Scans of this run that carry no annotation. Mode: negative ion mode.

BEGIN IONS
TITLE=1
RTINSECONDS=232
540.28 100
342.79 49
377.89 49
396.00 33
531.73 27
451.85 25
338.10 24
359.24 22
480.29 19
406.43 16
436.43 16
302.00 13
460.00 13
887.11 11
443.80 6
END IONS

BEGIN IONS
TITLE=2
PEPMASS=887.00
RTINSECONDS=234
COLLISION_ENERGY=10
886.86 100
307.03 70
582.93 65
866.86 47
566.97 46
462.97 45
532.95 40
642.89 40
614.91 39
662.90 38
683.01 38
684.91 38
702.90 38
308.98 36
622.90 36
317.01 35
762.91 35
574.88 34
END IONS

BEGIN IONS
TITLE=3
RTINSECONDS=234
540.48 100
495.57 57
322.50 35
359.15 35
659.43 32
532.00 26
344.00 25
304.00 12
338.22 10
671.71 9
356.00 6
END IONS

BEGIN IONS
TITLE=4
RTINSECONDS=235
540.22 100
479.95 45
532.21 37
428.00 28
387.75 23
319.14 18
340.17 15
371.57 15
434.00 15
613.57 15
400.57 14
604.75 12
444.22 11
344.60 9
358.60 9
416.60 9
406.80 6
462.50 6
END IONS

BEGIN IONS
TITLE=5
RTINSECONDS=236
540.52 100
320.74 60
971.00 31
535.10 27
358.67 22
443.50 19
406.62 15
480.07 12
427.42 10
400.00 9
302.20 5
711.00 5
368.50 2
END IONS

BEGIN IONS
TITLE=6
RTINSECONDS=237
540.37 100
358.95 51
452.00 27
582.75 22
398.80 21
370.00 20
480.41 18
531.86 18
337.14 13
341.86 13
444.17 10
559.00 10
321.40 7
574.64 6
424.00 4
END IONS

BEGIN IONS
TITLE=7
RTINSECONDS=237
540.37 100
358.89 50
366.80 35
480.08 35
512.00 22
531.86 16
490.83 9
504.18 9
423.25 7
342.33 6
399.71 6
302.20 4
383.50 4
443.29 3
END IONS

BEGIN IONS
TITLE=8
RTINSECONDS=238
540.36 100
480.17 89
419.00 41
359.13 34
398.00 29
314.58 28
494.33 16
340.50 15
302.73 11
384.00 11
437.60 11
322.00 9
523.50 9
443.00 7
405.00 6
602.64 5
466.50 4
531.80 4
END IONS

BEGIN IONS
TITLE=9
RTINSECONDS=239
540.16 100
336.25 44
479.94 39
532.28 33
322.56 15
422.12 15
398.25 13
301.27 10
362.60 10
444.74 10
406.43 8
358.91 7
386.09 7
470.25 7
380.60 5
354.00 3
491.50 3
506.29 3
END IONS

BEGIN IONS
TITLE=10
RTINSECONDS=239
540.44 100
480.72 83
359.33 43
444.48 43
635.00 22
407.00 21
320.54 19
390.33 14
420.33 14
512.60 12
759.57 10
492.00 8
342.60 6
576.88 6
324.00 4
387.57 3
END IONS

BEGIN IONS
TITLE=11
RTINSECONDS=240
540.17 100
358.51 82
427.94 36
321.07 35
480.22 31
532.22 21
339.00 19
488.83 14
335.12 13
368.82 10
389.40 6
403.29 6
943.40 6
591.71 3
END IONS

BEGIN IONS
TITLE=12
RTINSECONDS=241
540.26 100
480.10 58
358.80 29
399.00 26
406.67 19
390.64 16
379.20 14
624.85 12
532.62 11
324.00 7
444.24 6
512.60 6
339.40 6
367.40 6
456.64 5
422.80 4
707.00 4
451.71 3
END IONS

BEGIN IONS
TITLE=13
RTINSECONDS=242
540.31 100
391.47 35
369.94 30
480.26 27
404.50 23
531.71 17
358.67 14
319.80 12
414.00 9
490.40 9
340.00 8
315.57 8
526.00 7
300.40 5
462.36 4
323.29 3
367.00 3
427.50 3
END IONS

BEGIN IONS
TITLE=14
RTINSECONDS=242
540.42 100
480.09 17
512.00 15
322.33 14
385.62 14
443.36 13
417.00 11
505.18 11
358.20 9
490.67 8
499.86 6
400.68 6
438.00 5
575.29 3
301.50 2
390.50 2
531.80 2
END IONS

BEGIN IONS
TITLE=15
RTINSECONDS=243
540.28 100
358.80 80
514.20 23
314.89 16
349.40 12
491.00 8
535.80 6
444.29 6
384.00 5
406.00 5
321.12 4
437.00 4
END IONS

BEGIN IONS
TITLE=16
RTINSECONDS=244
540.22 100
359.31 47
480.05 23
321.25 15
444.74 9
427.00 8
461.14 8
489.20 7
451.50 6
584.89 5
368.60 4
404.44 4
529.71 4
END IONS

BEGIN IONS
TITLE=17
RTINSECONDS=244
540.15 100
450.50 13
480.69 13
369.18 9
391.12 9
400.62 6
340.60 5
622.75 4
456.88 3
495.40 3
END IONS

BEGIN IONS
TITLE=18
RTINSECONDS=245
540.44 100
480.32 10
423.10 6
379.25 6
531.65 5
313.00 4
334.00 4
524.00 4
362.33 4
444.09 3
452.60 2
322.71 2
513.40 2
END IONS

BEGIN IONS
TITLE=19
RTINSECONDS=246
540.38 100
480.75 31
453.60 25
302.17 17
561.80 16
381.67 12
304.00 10
471.00 10
491.00 8
340.60 6
358.12 5
533.40 5
404.36 4
444.85 4
427.29 3
END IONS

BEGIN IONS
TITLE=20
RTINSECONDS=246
540.48 100
480.71 20
452.50 15
513.87 12
354.00 9
334.59 7
410.00 7
444.67 6
530.69 6
358.67 5
383.40 5
802.00 5
572.43 4
322.75 4
366.00 4
491.40 3
554.40 3
577.88 3
END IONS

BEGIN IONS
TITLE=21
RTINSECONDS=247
540.35 100
321.05 37
480.61 36
532.00 24
578.00 22
340.92 19
417.85 17
335.33 15
358.84 14
366.44 13
388.50 10
314.60 9
448.00 9
302.60 5
399.24 5
405.50 5
431.40 4
464.00 3
END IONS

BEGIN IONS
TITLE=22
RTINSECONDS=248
540.34 100
358.96 20
480.31 14
431.75 7
387.50 7
565.25 6
545.18 6
490.71 5
555.00 5
428.71 3
END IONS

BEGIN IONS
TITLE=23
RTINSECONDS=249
540.32 100
479.93 18
445.06 18
390.80 7
534.00 7
345.00 7
304.00 6
313.32 5
417.18 5
514.00 4
323.20 4
356.00 4
484.00 4
301.00 3
337.75 3
405.11 3
318.71 3
573.64 2
END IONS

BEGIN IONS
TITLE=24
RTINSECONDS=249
540.32 100
480.20 50
401.00 29
358.58 27
314.00 19
444.33 17
322.38 16
490.00 15
465.43 9
379.14 8
342.94 8
339.31 7
453.75 6
301.25 6
406.00 4
529.71 4
545.50 2
END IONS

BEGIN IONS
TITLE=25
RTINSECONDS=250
480.24 100
540.28 94
315.30 21
384.45 12
341.23 11
378.50 11
531.62 10
491.00 9
444.25 8
469.15 8
402.00 6
303.57 5
358.85 5
324.60 3
370.60 3
418.60 3
461.50 3
630.50 2
END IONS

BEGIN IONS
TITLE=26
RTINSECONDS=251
540.30 100
494.50 24
319.91 23
480.44 17
398.83 16
392.00 12
443.95 12
358.89 11
301.73 7
691.00 6
556.18 5
417.57 4
549.80 4
463.75 3
END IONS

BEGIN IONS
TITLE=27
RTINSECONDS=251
540.41 100
480.11 17
452.48 16
490.91 16
419.00 8
314.89 8
322.65 8
319.43 7
367.00 6
592.00 6
444.67 6
386.78 5
585.00 5
532.31 4
574.00 4
358.50 3
401.25 3
760.00 3
END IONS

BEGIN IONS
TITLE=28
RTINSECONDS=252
540.18 100
480.46 10
340.64 7
435.50 5
402.82 4
452.91 4
358.88 4
320.00 3
399.38 3
362.64 2
473.00 2
594.00 2
314.00 2
354.00 2
END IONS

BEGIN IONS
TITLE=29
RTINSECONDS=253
540.26 100
480.36 65
362.38 29
338.86 16
855.50 13
452.25 12
419.00 12
424.89 11
885.85 6
507.43 6
597.75 6
413.00 5
302.85 3
373.36 3
549.36 3
END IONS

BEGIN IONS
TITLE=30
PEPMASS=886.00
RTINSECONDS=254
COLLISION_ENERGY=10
557.92 100
865.95 90
886.05 83
631.99 80
825.90 71
470.11 66
885.85 66
661.93 63
375.95 61
504.05 59
514.97 59
806.08 59
346.18 56
581.97 56
745.82 54
553.90 51
607.95 51
621.83 49
END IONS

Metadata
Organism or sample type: Mus musculus
MS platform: ABI Sciex 5500 QTrap
Preparation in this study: Lens homogenized in PBS, chloroform/methanol extraction with NaCl phase separation, dried organic phase reconstituted in chloroform/methanol; reversed-phase C18 LC, negative mode on ABI Sciex 5500 QTrap (EMS with IDA, precursor scans).
Time: embryonic day 18.5
Method: precursor scan 255, negative mode, C18
Genotype: Gpx4 knockout
Material: embryonic eye lens
Run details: sample source: Eye lens tissue
Title: Deficiency in glutathione peroxidase 4 (GPX4) results in abnormal lens development and newborn cataract
